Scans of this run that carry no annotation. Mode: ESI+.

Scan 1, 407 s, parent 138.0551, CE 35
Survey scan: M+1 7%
92.0217 ... 100 / 120.0571 ... 43 / 121.1469 ... 15 / 96.9852 ... 11 / 78.0511 ... 9 / 126.9195 ... 7 / 95.1079 ... 6 / 110.0636 ... 5 / 92.9921 ... 3 / 80.9783 ... 3 / 96.0964 ... 2

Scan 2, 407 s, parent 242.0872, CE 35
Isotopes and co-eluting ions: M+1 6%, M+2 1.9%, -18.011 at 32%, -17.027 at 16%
223.9672 ... 100 / 224.8544 ... 34 / 188.9342 ... 23 / 206.7952 ... 19 / 104.0917 ... 7

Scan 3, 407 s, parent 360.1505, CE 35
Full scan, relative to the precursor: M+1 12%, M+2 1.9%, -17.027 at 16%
324.8195 ... 100 / 342.8865 ... 63 / 323.9775 ... 14 / 342.0381 ... 12 / 288.9581 ... 12 / 162.9874 ... 6 / 198.1610 ... 5 / 179.9625 ... 5 / 145.0039 ... 4 / 307.1480 ... 4 / 127.1487 ... 4 / 288.2361 ... 4 / 341.4174 ... 3 / 180.9146 ... 3

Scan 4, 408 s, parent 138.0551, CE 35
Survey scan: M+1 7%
92.0640 ... 100 / 120.0499 ... 31 / 110.9951 ... 17 / 101.0576 ... 13 / 128.9423 ... 11 / 126.0666 ... 11 / 120.8856 ... 6 / 122.8479 ... 2

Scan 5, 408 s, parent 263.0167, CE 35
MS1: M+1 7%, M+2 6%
245.0385 ... 100 / 217.0165 ... 45 / 228.0034 ... 31 / 226.9865 ... 27 / 130.1039 ... 14 / 220.8134 ... 12 / 246.0847 ... 11 / 148.0570 ... 11 / 199.1256 ... 6 / 185.0489 ... 6 / 218.0275 ... 5 / 209.9801 ... 3 / 102.0773 ... 3 / 172.0620 ... 2

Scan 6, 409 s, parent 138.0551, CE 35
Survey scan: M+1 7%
92.0504 ... 100 / 94.0475 ... 41 / 120.0375 ... 24 / 121.1047 ... 24 / 111.0305 ... 7 / 118.0353 ... 5 / 81.9906 ... 3

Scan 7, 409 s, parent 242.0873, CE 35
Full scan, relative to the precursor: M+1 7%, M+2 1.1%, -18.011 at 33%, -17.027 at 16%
224.0654 ... 100 / 224.9514 ... 32 / 189.0073 ... 21 / 206.9436 ... 19 / 104.0660 ... 6 / 206.0808 ... 3

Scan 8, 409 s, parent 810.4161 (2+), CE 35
736.5666 ... 100 / 679.9924 ... 47 / 802.1325 ... 35 / 1164.3997 ... 18 / 666.1201 ... 18 / 722.5842 ... 16 / 1165.4830 ... 12 / 1221.4674 ... 11 / 737.4464 ... 10 / 1065.4302 ... 9 / 788.5323 ... 9 / 801.4847 ... 8 / 680.8509 ... 7 / 793.6058 ... 6

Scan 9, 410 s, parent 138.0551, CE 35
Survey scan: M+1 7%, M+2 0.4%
91.9912 ... 100 / 119.1379 ... 54 / 120.1167 ... 44 / 101.1062 ... 43 / 95.1097 ... 31 / 80.9987 ... 12 / 108.9678 ... 12 / 67.0632 ... 8 / 71.1030 ... 7 / 121.0754 ... 7 / 125.9541 ... 4

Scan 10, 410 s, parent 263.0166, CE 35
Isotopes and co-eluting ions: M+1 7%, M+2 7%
245.0315 ... 100 / 217.0074 ... 56 / 227.9802 ... 31 / 226.9649 ... 27 / 148.0118 ... 16 / 129.9900 ... 15 / 246.0441 ... 10 / 199.0696 ... 8 / 220.8670 ... 8 / 209.9908 ... 4 / 185.0147 ... 4 / 218.1211 ... 3 / 229.0291 ... 3 / 88.0648 ... 3

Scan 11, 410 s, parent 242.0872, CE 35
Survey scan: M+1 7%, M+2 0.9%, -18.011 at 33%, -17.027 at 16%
223.9480 ... 100 / 224.8911 ... 37 / 188.9637 ... 20 / 206.9211 ... 14 / 206.1679 ... 4

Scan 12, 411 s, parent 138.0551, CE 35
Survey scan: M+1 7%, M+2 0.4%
94.0807 ... 100 / 92.0798 ... 96 / 120.0658 ... 86 / 121.0832 ... 27 / 81.0951 ... 14 / 117.8370 ... 13 / 69.0007 ... 9 / 78.1025 ... 6 / 95.9952 ... 5 / 110.8959 ... 4 / 82.0792 ... 2

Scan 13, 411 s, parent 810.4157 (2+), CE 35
736.3418 ... 100 / 736.9532 ... 98 / 801.8052 ... 69 / 679.8441 ... 60 / 680.4880 ... 52 / 1164.4163 ... 37 / 666.0545 ... 24 / 722.6443 ... 24 / 1165.5073 ... 22 / 788.5016 ... 18 / 1065.4224 ... 17 / 802.5333 ... 17 / 1221.4788 ... 17 / 787.7164 ... 15

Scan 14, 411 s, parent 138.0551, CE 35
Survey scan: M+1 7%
118.9628 ... 100 / 94.0574 ... 85 / 92.0874 ... 84 / 95.1219 ... 41 / 120.1411 ... 41 / 117.1264 ... 23 / 108.8627 ... 12 / 92.9669 ... 12 / 99.0905 ... 11 / 78.0576 ... 8 / 101.1253 ... 5

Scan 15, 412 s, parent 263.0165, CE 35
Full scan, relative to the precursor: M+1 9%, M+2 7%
244.9932 ... 100 / 217.0276 ... 58 / 227.0682 ... 36 / 228.0365 ... 25 / 220.7596 ... 21 / 148.0768 ... 17 / 130.0242 ... 16 / 246.1099 ... 10 / 199.0086 ... 9 / 202.8913 ... 6 / 235.1006 ... 6 / 218.0549 ... 5 / 185.0773 ... 4 / 172.2001 ... 4

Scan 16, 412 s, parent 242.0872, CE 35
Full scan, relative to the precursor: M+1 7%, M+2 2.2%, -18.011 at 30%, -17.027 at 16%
223.9303 ... 100 / 224.9112 ... 32 / 189.0499 ... 19 / 206.8379 ... 17

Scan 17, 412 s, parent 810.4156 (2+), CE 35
736.5468 ... 100 / 680.5240 ... 31 / 679.7788 ... 27 / 737.4886 ... 20 / 1164.4006 ... 18 / 787.9912 ... 15 / 1165.4475 ... 14 / 722.5457 ... 13 / 801.7463 ... 13 / 1065.4075 ... 8 / 666.5359 ... 8 / 665.8284 ... 7 / 793.1556 ... 7 / 1221.5549 ... 7

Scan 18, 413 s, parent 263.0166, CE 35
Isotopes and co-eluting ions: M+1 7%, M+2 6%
244.9849 ... 100 / 217.0578 ... 57 / 228.0016 ... 30 / 234.8500 ... 29 / 226.9776 ... 28 / 220.8473 ... 27 / 130.0285 ... 18 / 147.9626 ... 14 / 246.0995 ... 10 / 199.0208 ... 7 / 171.0618 ... 6 / 222.0352 ... 5 / 210.0677 ... 5 / 185.0938 ... 5

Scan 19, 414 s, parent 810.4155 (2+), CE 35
736.5670 ... 100 / 679.9865 ... 50 / 1164.4109 ... 18 / 801.7575 ... 15 / 666.0373 ... 13 / 737.3830 ... 11 / 722.6108 ... 10 / 787.8218 ... 10 / 1165.4519 ... 10 / 680.9125 ... 8 / 1065.3889 ... 8 / 1221.4521 ... 8 / 793.2597 ... 7 / 1222.5442 ... 7

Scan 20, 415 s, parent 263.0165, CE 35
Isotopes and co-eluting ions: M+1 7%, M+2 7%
245.0068 ... 100 / 235.0237 ... 73 / 217.0656 ... 44 / 220.8066 ... 40 / 228.0801 ... 18 / 227.1054 ... 14 / 171.0307 ... 10 / 148.0182 ... 9 / 233.0476 ... 8 / 203.1194 ... 8 / 245.9854 ... 7 / 221.7687 ... 7 / 130.1185 ... 7 / 199.1251 ... 7

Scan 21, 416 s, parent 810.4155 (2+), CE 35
736.9977 ... 100 / 680.0340 ... 86 / 736.3179 ... 81 / 1164.3481 ... 30 / 801.8231 ... 26 / 1165.5094 ... 24 / 666.0941 ... 21 / 681.0530 ... 20 / 788.5091 ... 17 / 787.8266 ... 13 / 1065.4471 ... 12 / 1221.4698 ... 12 / 722.3067 ... 11 / 723.0784 ... 11

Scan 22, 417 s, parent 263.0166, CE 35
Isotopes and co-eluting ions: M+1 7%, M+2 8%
234.7993 ... 100 / 245.0959 ... 55 / 220.8452 ... 50 / 217.0978 ... 27 / 227.1015 ... 12 / 171.0730 ... 10 / 228.1915 ... 9 / 130.1286 ... 8 / 203.0865 ... 8 / 221.9248 ... 7 / 243.0264 ... 7 / 191.1297 ... 6 / 218.1131 ... 6 / 148.0993 ... 6

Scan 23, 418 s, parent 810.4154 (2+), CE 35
736.6390 ... 100 / 801.9401 ... 40 / 679.8759 ... 33 / 1164.4257 ... 22 / 680.4904 ... 22 / 788.0464 ... 15 / 666.0616 ... 14 / 1165.5212 ... 11 / 1065.3999 ... 9 / 722.4512 ... 9 / 1221.4663 ... 8 / 793.6269 ... 6 / 1222.4896 ... 6 / 723.0781 ... 6

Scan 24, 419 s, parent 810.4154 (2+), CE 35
737.0709 ... 100 / 736.3177 ... 92 / 680.5026 ... 51 / 679.7861 ... 42 / 1164.4697 ... 32 / 1165.4396 ... 21 / 802.0820 ... 15 / 665.8395 ... 15 / 787.8439 ... 15 / 788.4944 ... 14 / 1065.4644 ... 13 / 723.0313 ... 13 / 666.5907 ... 11 / 1221.4412 ... 10

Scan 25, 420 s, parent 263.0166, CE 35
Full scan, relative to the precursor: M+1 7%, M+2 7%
245.0601 ... 100 / 217.0047 ... 51 / 234.9840 ... 25 / 227.0988 ... 17 / 228.0073 ... 13 / 130.0210 ... 10 / 190.9931 ... 8 / 148.0333 ... 8 / 199.0547 ... 6 / 203.1795 ... 5 / 232.7455 ... 5 / 171.0830 ... 5 / 234.2241 ... 4 / 133.1567 ... 4

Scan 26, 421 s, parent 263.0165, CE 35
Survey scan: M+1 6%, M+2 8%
220.8426 ... 100 / 245.0448 ... 98 / 234.9969 ... 40 / 216.9723 ... 31 / 244.0483 ... 28 / 216.0997 ... 13 / 243.1526 ... 12 / 221.8804 ... 11 / 228.0202 ... 10 / 227.1027 ... 10 / 186.8505 ... 9 / 191.0400 ... 9 / 203.0213 ... 8 / 234.1177 ... 8

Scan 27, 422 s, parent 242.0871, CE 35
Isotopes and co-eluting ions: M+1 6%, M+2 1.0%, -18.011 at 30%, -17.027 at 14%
223.9760 ... 100 / 224.8749 ... 32 / 189.0039 ... 14 / 206.7694 ... 13 / 129.1419 ... 3

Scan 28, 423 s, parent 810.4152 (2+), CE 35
737.0287 ... 100 / 736.3095 ... 99 / 680.0468 ... 87 / 1164.4187 ... 32 / 788.0377 ... 28 / 681.0529 ... 25 / 1165.4587 ... 22 / 801.8299 ... 22 / 722.5458 ... 20 / 1065.3950 ... 16 / 1221.4966 ... 14 / 665.9225 ... 13 / 666.5361 ... 11 / 793.5908 ... 9

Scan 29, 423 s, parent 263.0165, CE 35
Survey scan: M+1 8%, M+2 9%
220.8536 ... 100 / 245.0368 ... 65 / 217.0864 ... 33 / 244.2702 ... 32 / 216.0019 ... 20 / 234.9408 ... 17 / 243.2811 ... 12 / 222.0363 ... 10 / 227.1772 ... 8 / 130.1315 ... 8 / 246.2447 ... 8 / 218.0185 ... 6 / 234.1009 ... 6 / 219.0541 ... 6

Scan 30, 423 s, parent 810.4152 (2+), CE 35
736.5815 ... 100 / 680.0762 ... 48 / 801.9045 ... 33 / 737.5217 ... 21 / 1164.4391 ... 19 / 722.6326 ... 11 / 1165.4753 ... 10 / 681.0356 ... 10 / 787.8727 ... 9 / 788.6380 ... 8 / 666.6526 ... 7 / 1065.4595 ... 7 / 665.8752 ... 7 / 1221.4731 ... 7

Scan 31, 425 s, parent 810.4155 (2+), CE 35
737.1058 ... 100 / 736.2846 ... 90 / 679.7975 ... 44 / 680.5163 ... 44 / 1164.4005 ... 31 / 787.9394 ... 22 / 722.6486 ... 20 / 801.9932 ... 19 / 1165.4414 ... 19 / 666.5892 ... 16 / 1065.4160 ... 13 / 665.7677 ... 12 / 1221.5283 ... 10 / 788.7778 ... 9

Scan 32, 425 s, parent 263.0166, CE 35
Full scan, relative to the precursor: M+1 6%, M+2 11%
220.8831 ... 100 / 245.0636 ... 52 / 215.9381 ... 34 / 244.2917 ... 29 / 217.1086 ... 18 / 221.9168 ... 11 / 234.9576 ... 11 / 233.9611 ... 7 / 246.0683 ... 6 / 172.1951 ... 6 / 203.1217 ... 6 / 227.0527 ... 5 / 218.1982 ... 5 / 201.9165 ... 5

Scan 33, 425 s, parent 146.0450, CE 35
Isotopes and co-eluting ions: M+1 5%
118.0390 ... 100 / 126.9931 ... 34 / 100.0751 ... 22 / 117.1469 ... 13 / 99.0967 ... 13 / 74.0273 ... 10 / 72.0984 ... 8 / 128.0362 ... 5 / 119.0267 ... 3 / 85.0716 ... 3

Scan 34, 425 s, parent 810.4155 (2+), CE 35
737.0920 ... 100 / 802.3185 ... 69 / 736.4388 ... 62 / 680.6229 ... 50 / 679.9308 ... 33 / 1165.4862 ... 24 / 788.2394 ... 20 / 666.1934 ... 19 / 1164.4233 ... 19 / 722.7665 ... 16 / 1222.4559 ... 10 / 1066.4760 ... 10 / 801.5728 ... 10 / 1065.5376 ... 9

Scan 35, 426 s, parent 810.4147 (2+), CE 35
736.3419 ... 100 / 737.1058 ... 95 / 679.8633 ... 50 / 680.5323 ... 42 / 1164.4617 ... 34 / 788.0814 ... 24 / 722.6453 ... 23 / 801.8400 ... 22 / 1165.5051 ... 20 / 666.5212 ... 14 / 1221.5597 ... 13 / 1065.3892 ... 12 / 665.7900 ... 11 / 793.6672 ... 8

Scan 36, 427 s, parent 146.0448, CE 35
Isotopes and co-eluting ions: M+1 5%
117.9361 ... 100 / 127.0236 ... 29 / 100.0076 ... 21 / 74.0029 ... 11 / 99.0121 ... 10 / 119.0264 ... 4 / 128.0238 ... 4 / 85.1156 ... 3 / 130.0405 ... 2

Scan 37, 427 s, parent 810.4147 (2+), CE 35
736.4096 ... 100 / 737.0474 ... 96 / 680.0578 ... 82 / 801.8035 ... 44 / 1164.4409 ... 34 / 722.6712 ... 23 / 666.0858 ... 23 / 788.5302 ... 20 / 1165.5415 ... 20 / 681.1011 ... 19 / 787.8414 ... 15 / 1221.5085 ... 13 / 1065.4294 ... 13 / 793.6404 ... 11

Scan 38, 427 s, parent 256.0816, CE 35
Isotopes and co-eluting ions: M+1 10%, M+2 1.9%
123.9961 ... 100

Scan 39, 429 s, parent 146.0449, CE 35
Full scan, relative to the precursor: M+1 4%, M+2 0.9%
118.0715 ... 100 / 127.0133 ... 56 / 100.0660 ... 25 / 99.0476 ... 18 / 74.0219 ... 11 / 72.0551 ... 10 / 128.0301 ... 10 / 85.0360 ... 5 / 119.0858 ... 4 / 75.0364 ... 3 / 128.9999 ... 3 / 130.1404 ... 3 / 97.0808 ... 2

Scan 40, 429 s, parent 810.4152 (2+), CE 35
737.1360 ... 100 / 736.3437 ... 97 / 680.0795 ... 80 / 801.9976 ... 48 / 1164.4539 ... 32 / 722.5714 ... 19 / 1165.4437 ... 17 / 681.0222 ... 16 / 788.5066 ... 15 / 1065.4913 ... 14 / 787.8135 ... 13 / 1221.4380 ... 13 / 666.5677 ... 12 / 665.8906 ... 12

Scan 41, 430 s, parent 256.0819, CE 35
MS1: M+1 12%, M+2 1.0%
124.0439 ... 100 / 125.0314 ... 2

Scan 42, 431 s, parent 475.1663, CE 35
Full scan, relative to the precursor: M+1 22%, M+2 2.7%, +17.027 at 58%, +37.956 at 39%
322.7935 ... 100 / 456.9633 ... 94 / 325.0448 ... 69 / 342.7387 ... 57 / 284.8544 ... 44 / 153.0750 ... 34 / 255.0462 ... 27 / 456.2382 ... 21 / 458.1951 ... 8 / 294.9397 ... 8 / 339.9368 ... 7 / 304.7366 ... 7 / 455.1106 ... 6 / 340.9890 ... 5

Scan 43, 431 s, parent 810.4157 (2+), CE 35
736.4107 ... 100 / 737.0500 ... 82 / 680.0116 ... 82 / 1164.4045 ... 26 / 1165.4292 ... 24 / 666.0549 ... 24 / 788.1082 ... 23 / 801.7134 ... 20 / 722.6195 ... 19 / 681.0066 ... 17 / 793.1917 ... 11 / 1065.3829 ... 11 / 1221.4646 ... 11 / 1066.5151 ... 9

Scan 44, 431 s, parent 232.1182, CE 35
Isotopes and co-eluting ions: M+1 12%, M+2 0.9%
172.0878 ... 100 / 84.0625 ... 13 / 186.1876 ... 10 / 214.0729 ... 9 / 142.0857 ... 9 / 204.0918 ... 4 / 143.1301 ... 2

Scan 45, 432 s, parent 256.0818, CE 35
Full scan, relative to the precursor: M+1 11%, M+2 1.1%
124.0329 ... 100 / 125.0782 ... 3 / 237.1834 ... 2

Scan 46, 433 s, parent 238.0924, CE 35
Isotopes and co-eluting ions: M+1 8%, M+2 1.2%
220.0771 ... 100 / 221.0967 ... 8 / 86.0945 ... 5 / 90.1239 ... 5 / 202.0183 ... 5 / 87.0759 ... 3 / 172.0354 ... 3 / 184.0605 ... 3 / 192.1333 ... 2

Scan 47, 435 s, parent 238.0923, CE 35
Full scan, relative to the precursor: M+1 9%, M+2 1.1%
220.1151 ... 100 / 202.0872 ... 5 / 90.0128 ... 5 / 203.0025 ... 5 / 172.0436 ... 3 / 184.0974 ... 2 / 113.0957 ... 2

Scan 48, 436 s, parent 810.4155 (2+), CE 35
736.5411 ... 100 / 801.7740 ... 32 / 679.7985 ... 28 / 680.4965 ... 27 / 1164.4189 ... 21 / 1165.5054 ... 11 / 788.5416 ... 11 / 802.4210 ... 9 / 1221.5208 ... 9 / 665.8204 ... 9 / 737.4954 ... 8 / 1065.4016 ... 7 / 722.4009 ... 7 / 787.7438 ... 6

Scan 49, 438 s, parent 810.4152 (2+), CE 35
736.3080 ... 100 / 736.9909 ... 90 / 801.9465 ... 78 / 679.8047 ... 59 / 680.4662 ... 53 / 1164.4128 ... 42 / 722.5899 ... 25 / 1165.4753 ... 18 / 1221.5176 ... 18 / 787.7764 ... 18 / 788.5071 ... 17 / 1065.5083 ... 16 / 665.7899 ... 16 / 666.4654 ... 13

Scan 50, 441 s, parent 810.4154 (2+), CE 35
736.3802 ... 100 / 737.0434 ... 85 / 679.8664 ... 49 / 680.6519 ... 43 / 1164.4971 ... 28 / 788.4549 ... 25 / 666.0792 ... 20 / 801.9052 ... 18 / 1165.4684 ... 18 / 723.0955 ... 12 / 1221.5491 ... 12 / 1065.3809 ... 11 / 722.3221 ... 10 / 793.6041 ... 10

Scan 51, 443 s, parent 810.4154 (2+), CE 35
736.5578 ... 100 / 679.8068 ... 27 / 680.4134 ... 21 / 1164.4089 ... 20 / 737.5438 ... 15 / 788.0498 ... 15 / 801.9191 ... 13 / 722.5826 ... 12 / 1165.4551 ... 10 / 681.1067 ... 9 / 1065.4385 ... 8 / 1221.4963 ... 7 / 665.8126 ... 7 / 793.0829 ... 6

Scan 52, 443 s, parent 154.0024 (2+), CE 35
131.1347 ... 100 / 139.6995 ... 8

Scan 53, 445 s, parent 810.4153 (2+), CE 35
736.5329 ... 100 / 680.5143 ... 30 / 679.7883 ... 30 / 1164.4253 ... 20 / 737.5015 ... 19 / 722.6457 ... 15 / 788.0176 ... 14 / 1165.4802 ... 13 / 801.7761 ... 11 / 1221.4507 ... 9 / 666.5061 ... 9 / 1065.4199 ... 7 / 665.8235 ... 6 / 793.1677 ... 6

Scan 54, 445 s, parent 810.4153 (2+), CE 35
736.7028 ... 100 / 680.4957 ... 46 / 802.4554 ... 28 / 801.8222 ... 26 / 679.8231 ... 19 / 1165.4768 ... 18 / 737.4993 ... 17 / 1164.4645 ... 16 / 788.1852 ... 14 / 722.7687 ... 13 / 666.5422 ... 12 / 1222.4896 ... 9 / 1066.4165 ... 7 / 1065.4185 ... 7

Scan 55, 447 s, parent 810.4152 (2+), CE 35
736.6138 ... 100 / 680.6024 ... 34 / 679.7980 ... 26 / 737.6097 ... 19 / 1164.4115 ... 18 / 788.1266 ... 16 / 801.7986 ... 13 / 722.6084 ... 13 / 1165.4668 ... 12 / 665.8652 ... 7 / 1065.4771 ... 7 / 666.5878 ... 7 / 1221.4263 ... 7 / 793.1564 ... 6

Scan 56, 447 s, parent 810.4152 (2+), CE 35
736.7391 ... 100 / 680.4517 ... 49 / 802.4727 ... 44 / 737.5471 ... 25 / 1165.4751 ... 22 / 801.7759 ... 20 / 666.2941 ... 19 / 679.7890 ... 17 / 1164.4806 ... 17 / 788.2504 ... 16 / 722.7324 ... 14 / 1066.4329 ... 9 / 1222.5834 ... 9 / 1221.6017 ... 9

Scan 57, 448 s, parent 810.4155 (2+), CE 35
736.5754 ... 100 / 680.0707 ... 52 / 737.5314 ... 20 / 1164.4233 ... 18 / 788.0567 ... 17 / 1165.4674 ... 14 / 802.0107 ... 13 / 666.5331 ... 10 / 681.0301 ... 10 / 1065.3782 ... 9 / 722.3828 ... 8 / 723.1164 ... 8 / 1221.5520 ... 7 / 665.8370 ... 7

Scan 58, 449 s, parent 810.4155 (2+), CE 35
736.6313 ... 100 / 680.5667 ... 43 / 801.7806 ... 33 / 802.4518 ... 32 / 679.8029 ... 24 / 737.4406 ... 22 / 1164.4307 ... 19 / 1165.4365 ... 18 / 722.7832 ... 17 / 666.1274 ... 16 / 788.1873 ... 15 / 1065.4694 ... 8 / 1222.4011 ... 7 / 1066.4327 ... 6

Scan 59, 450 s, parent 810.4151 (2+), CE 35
736.5758 ... 100 / 680.4651 ... 29 / 679.8023 ... 28 / 737.5430 ... 19 / 1164.4584 ... 18 / 801.7497 ... 15 / 666.0516 ... 12 / 1165.5217 ... 12 / 788.5450 ... 9 / 1221.4453 ... 9 / 787.8287 ... 8 / 1065.3948 ... 8 / 723.0609 ... 7 / 722.3971 ... 7

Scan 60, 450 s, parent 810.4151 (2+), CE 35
736.6989 ... 100 / 802.4670 ... 46 / 680.6238 ... 42 / 737.4976 ... 32 / 679.9312 ... 25 / 1165.4690 ... 24 / 801.7617 ... 19 / 723.0403 ... 15 / 666.0850 ... 15 / 788.2880 ... 14 / 1164.4176 ... 12 / 1066.3960 ... 10 / 1222.4963 ... 8 / 666.9229 ... 8

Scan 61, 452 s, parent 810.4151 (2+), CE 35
736.3907 ... 100 / 737.0327 ... 81 / 679.8674 ... 47 / 680.5509 ... 34 / 1164.4556 ... 30 / 788.1691 ... 26 / 666.0950 ... 20 / 801.9620 ... 18 / 1165.4369 ... 15 / 723.1183 ... 14 / 1065.4863 ... 13 / 722.3446 ... 12 / 1221.4938 ... 12 / 793.1722 ... 10

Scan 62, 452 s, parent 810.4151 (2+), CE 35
736.6893 ... 100 / 680.4960 ... 45 / 802.4927 ... 33 / 801.7808 ... 26 / 737.4707 ... 25 / 1165.5264 ... 18 / 1164.4932 ... 17 / 679.8003 ... 16 / 722.7607 ... 16 / 788.1591 ... 14 / 666.1311 ... 13 / 1222.5344 ... 8 / 1066.3857 ... 7 / 1065.3691 ... 6

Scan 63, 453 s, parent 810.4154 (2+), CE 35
736.5526 ... 100 / 680.0449 ... 49 / 1164.4440 ... 21 / 788.0654 ... 16 / 737.5566 ... 15 / 801.7508 ... 13 / 1165.4918 ... 13 / 722.6150 ... 13 / 681.0187 ... 11 / 1221.4465 ... 9 / 1065.4393 ... 8 / 665.8655 ... 8 / 666.5142 ... 6 / 793.4413 ... 6

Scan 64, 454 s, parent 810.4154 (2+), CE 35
736.6902 ... 100 / 680.4680 ... 45 / 801.8284 ... 36 / 802.5136 ... 30 / 679.8058 ... 22 / 1165.4475 ... 21 / 737.5248 ... 20 / 1164.4451 ... 20 / 666.1758 ... 16 / 722.7484 ... 13 / 788.5811 ... 12 / 1222.4539 ... 9 / 787.9593 ... 8 / 1066.4630 ... 7

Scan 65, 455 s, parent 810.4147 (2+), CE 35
736.5331 ... 100 / 680.5648 ... 31 / 679.7858 ... 30 / 1164.4052 ... 20 / 737.6292 ... 19 / 1165.4646 ... 13 / 787.8767 ... 13 / 666.0623 ... 13 / 801.7321 ... 12 / 1065.5305 ... 9 / 722.3617 ... 9 / 723.1425 ... 7 / 793.4924 ... 7 / 1221.5065 ... 7

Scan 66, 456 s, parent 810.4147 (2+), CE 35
736.6909 ... 100 / 680.5037 ... 51 / 802.4531 ... 44 / 737.4833 ... 29 / 1165.4995 ... 23 / 801.7388 ... 22 / 679.7493 ... 19 / 788.2961 ... 18 / 722.7165 ... 14 / 666.1012 ... 13 / 1164.4060 ... 13 / 1066.4380 ... 7 / 1065.3689 ... 7 / 1222.4915 ... 7

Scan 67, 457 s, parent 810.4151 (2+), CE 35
736.3216 ... 100 / 737.0850 ... 88 / 680.0319 ... 85 / 1164.4302 ... 31 / 801.8392 ... 29 / 788.1077 ... 24 / 666.0988 ... 23 / 681.0484 ... 18 / 722.6349 ... 17 / 1165.5051 ... 16 / 1065.4106 ... 15 / 1221.5406 ... 13 / 793.1222 ... 11 / 1222.5571 ... 8

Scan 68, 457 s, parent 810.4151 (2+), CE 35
736.5942 ... 100 / 680.0293 ... 52 / 801.7936 ... 27 / 737.5706 ... 20 / 1164.4623 ... 16 / 665.9866 ... 12 / 1165.4893 ... 11 / 787.7668 ... 9 / 1065.4578 ... 8 / 788.4201 ... 7 / 722.3820 ... 7 / 723.0975 ... 7 / 680.8999 ... 7 / 1221.4060 ... 7

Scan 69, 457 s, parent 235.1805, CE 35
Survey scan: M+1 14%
86.0650 ... 100 / 87.0571 ... 52 / 166.0791 ... 12

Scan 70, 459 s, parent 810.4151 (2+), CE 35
737.0953 ... 100 / 736.2718 ... 87 / 680.4993 ... 44 / 679.8133 ... 40 / 1164.4382 ... 30 / 801.7076 ... 15 / 723.2531 ... 15 / 1165.5281 ... 14 / 787.7634 ... 13 / 666.6046 ... 13 / 788.5087 ... 13 / 1065.4911 ... 13 / 665.8563 ... 12 / 1221.4794 ... 9

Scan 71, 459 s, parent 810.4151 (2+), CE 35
736.5775 ... 100 / 680.0560 ... 46 / 801.8199 ... 26 / 737.5807 ... 22 / 1164.4485 ... 18 / 666.1020 ... 13 / 787.8804 ... 12 / 722.5732 ... 12 / 1165.5322 ... 11 / 681.0560 ... 10 / 1221.4772 ... 8 / 1065.4050 ... 7 / 802.5645 ... 6 / 793.5594 ... 6

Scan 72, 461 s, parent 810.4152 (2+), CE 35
736.5443 ... 100 / 680.5026 ... 31 / 679.8083 ... 31 / 1164.4348 ... 21 / 737.5292 ... 20 / 722.8666 ... 16 / 1165.4657 ... 12 / 801.7406 ... 12 / 787.8522 ... 9 / 788.5941 ... 9 / 1221.5175 ... 8 / 1065.4156 ... 7 / 665.7669 ... 7 / 666.3915 ... 6

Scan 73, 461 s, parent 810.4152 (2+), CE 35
736.5477 ... 100 / 801.9433 ... 31 / 680.4601 ... 30 / 679.8489 ... 28 / 737.4982 ... 22 / 1164.4690 ... 19 / 1165.5084 ... 12 / 788.5388 ... 10 / 1065.4192 ... 10 / 787.7846 ... 9 / 722.3610 ... 8 / 666.5262 ... 8 / 723.0434 ... 8 / 665.7706 ... 7

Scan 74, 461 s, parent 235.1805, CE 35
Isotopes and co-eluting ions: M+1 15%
86.0539 ... 100 / 87.0445 ... 52 / 166.1630 ... 9 / 218.0502 ... 3

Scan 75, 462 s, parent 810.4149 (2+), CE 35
736.3919 ... 100 / 737.0496 ... 86 / 680.5997 ... 51 / 679.7878 ... 49 / 1164.5029 ... 29 / 722.6351 ... 21 / 801.9457 ... 18 / 1165.4489 ... 18 / 1221.5186 ... 15 / 787.8812 ... 14 / 666.5083 ... 14 / 788.5443 ... 13 / 1065.4949 ... 13 / 793.6737 ... 10

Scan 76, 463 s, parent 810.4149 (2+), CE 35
737.0320 ... 100 / 736.2868 ... 83 / 680.6028 ... 51 / 679.8208 ... 43 / 801.7838 ... 39 / 1164.5157 ... 33 / 788.1094 ... 19 / 1165.5237 ... 17 / 723.0758 ... 14 / 1221.4729 ... 13 / 722.3427 ... 11 / 1065.3618 ... 10 / 666.5913 ... 10 / 1222.5706 ... 9

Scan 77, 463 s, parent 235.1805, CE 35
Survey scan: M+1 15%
86.0590 ... 100 / 166.0836 ... 10 / 217.9790 ... 3

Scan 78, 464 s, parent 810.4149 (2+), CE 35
736.5384 ... 100 / 680.5489 ... 32 / 679.7867 ... 28 / 737.5274 ... 21 / 1164.4410 ... 19 / 788.0670 ... 17 / 722.6300 ... 15 / 1165.4637 ... 13 / 801.9895 ... 12 / 666.5555 ... 9 / 665.8132 ... 8 / 1065.4293 ... 8 / 1221.4795 ... 7 / 1166.5334 ... 6

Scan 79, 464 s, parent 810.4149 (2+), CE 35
736.4002 ... 100 / 737.0494 ... 80 / 680.5216 ... 46 / 679.7668 ... 43 / 801.9828 ... 40 / 1164.4180 ... 30 / 788.0756 ... 24 / 666.0634 ... 21 / 722.5744 ... 17 / 1165.4524 ... 17 / 1065.4532 ... 14 / 1221.4530 ... 12 / 793.0748 ... 8 / 1222.5200 ... 8

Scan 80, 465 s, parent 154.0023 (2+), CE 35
130.9878 ... 100 / 139.8468 ... 8 / 126.0622 ... 5

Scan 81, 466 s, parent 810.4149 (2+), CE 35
737.0014 ... 100 / 736.3188 ... 89 / 680.0175 ... 83 / 1164.3740 ... 29 / 788.0751 ... 28 / 801.7521 ... 25 / 1165.4709 ... 22 / 666.0798 ... 20 / 680.9894 ... 18 / 723.0440 ... 17 / 722.3299 ... 14 / 1221.5781 ... 12 / 1065.3878 ... 12 / 1222.5376 ... 9

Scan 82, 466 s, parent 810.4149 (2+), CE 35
737.0253 ... 100 / 736.3376 ... 80 / 802.0659 ... 43 / 679.8127 ... 38 / 680.4425 ... 34 / 1164.4961 ... 31 / 1165.5192 ... 15 / 1221.5220 ... 14 / 788.5344 ... 13 / 681.1977 ... 13 / 666.5836 ... 13 / 1065.3894 ... 12 / 787.7816 ... 12 / 737.8966 ... 12

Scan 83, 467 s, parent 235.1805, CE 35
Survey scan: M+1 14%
86.0609 ... 100 / 87.0552 ... 54 / 166.1344 ... 14 / 218.0516 ... 3

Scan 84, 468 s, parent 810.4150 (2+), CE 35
736.5539 ... 100 / 680.5097 ... 29 / 679.8114 ... 24 / 737.5264 ... 19 / 1164.3999 ... 18 / 801.8568 ... 15 / 666.0358 ... 12 / 1165.4941 ... 9 / 1221.5062 ... 9 / 1065.4592 ... 8 / 723.2050 ... 8 / 787.7576 ... 7 / 722.3071 ... 7 / 788.4223 ... 6

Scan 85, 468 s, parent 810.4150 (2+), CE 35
736.5840 ... 100 / 680.0622 ... 47 / 801.9293 ... 32 / 737.5826 ... 19 / 1164.4727 ... 18 / 788.0515 ... 16 / 1165.4602 ... 11 / 722.6564 ... 11 / 666.0324 ... 11 / 681.0451 ... 11 / 1065.3701 ... 8 / 1221.4788 ... 6 / 1066.4452 ... 5 / 793.0864 ... 5

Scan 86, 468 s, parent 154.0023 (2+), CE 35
131.0340 ... 100 / 139.6496 ... 7 / 126.0508 ... 3

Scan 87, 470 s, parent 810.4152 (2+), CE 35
736.5401 ... 100 / 680.4755 ... 32 / 679.8384 ... 28 / 737.5002 ... 19 / 1164.4370 ... 19 / 788.0272 ... 15 / 722.6212 ... 14 / 801.7283 ... 14 / 1165.4381 ... 11 / 666.5606 ... 8 / 1065.5037 ... 8 / 1221.4875 ... 8 / 665.8471 ... 7 / 793.1972 ... 5

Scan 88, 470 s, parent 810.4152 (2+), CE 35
736.6144 ... 100 / 680.5582 ... 31 / 679.7841 ... 28 / 801.7770 ... 27 / 1164.3955 ... 17 / 737.5785 ... 16 / 1165.4330 ... 12 / 722.6330 ... 11 / 788.5270 ... 11 / 1065.3848 ... 7 / 787.8211 ... 7 / 1221.5994 ... 6 / 802.5190 ... 6 / 665.7901 ... 6

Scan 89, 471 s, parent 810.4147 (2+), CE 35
736.5782 ... 100 / 679.7930 ... 25 / 680.5084 ... 25 / 1164.4927 ... 18 / 788.1562 ... 14 / 737.5449 ... 14 / 666.0900 ... 13 / 1165.4854 ... 12 / 802.0121 ... 10 / 722.3641 ... 8 / 723.0959 ... 8 / 1065.4250 ... 7 / 1221.4553 ... 7 / 1222.5378 ... 5

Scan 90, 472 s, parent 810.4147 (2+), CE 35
736.6059 ... 100 / 680.0850 ... 49 / 737.5500 ... 26 / 801.7231 ... 25 / 1164.4727 ... 19 / 1165.4922 ... 13 / 788.5815 ... 12 / 681.0314 ... 11 / 787.7997 ... 10 / 802.4882 ... 9 / 1065.4103 ... 8 / 723.0649 ... 8 / 665.8630 ... 8 / 666.5488 ... 7

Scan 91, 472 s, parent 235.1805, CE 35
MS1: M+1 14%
86.0709 ... 100 / 87.0574 ... 56 / 166.1380 ... 11 / 218.1127 ... 4

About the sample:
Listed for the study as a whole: Jatropha curcas, blank sample
MS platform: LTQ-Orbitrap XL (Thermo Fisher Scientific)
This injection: tissue: fruit; dev stage: stage 4; organism: Jatropha curcas
Study: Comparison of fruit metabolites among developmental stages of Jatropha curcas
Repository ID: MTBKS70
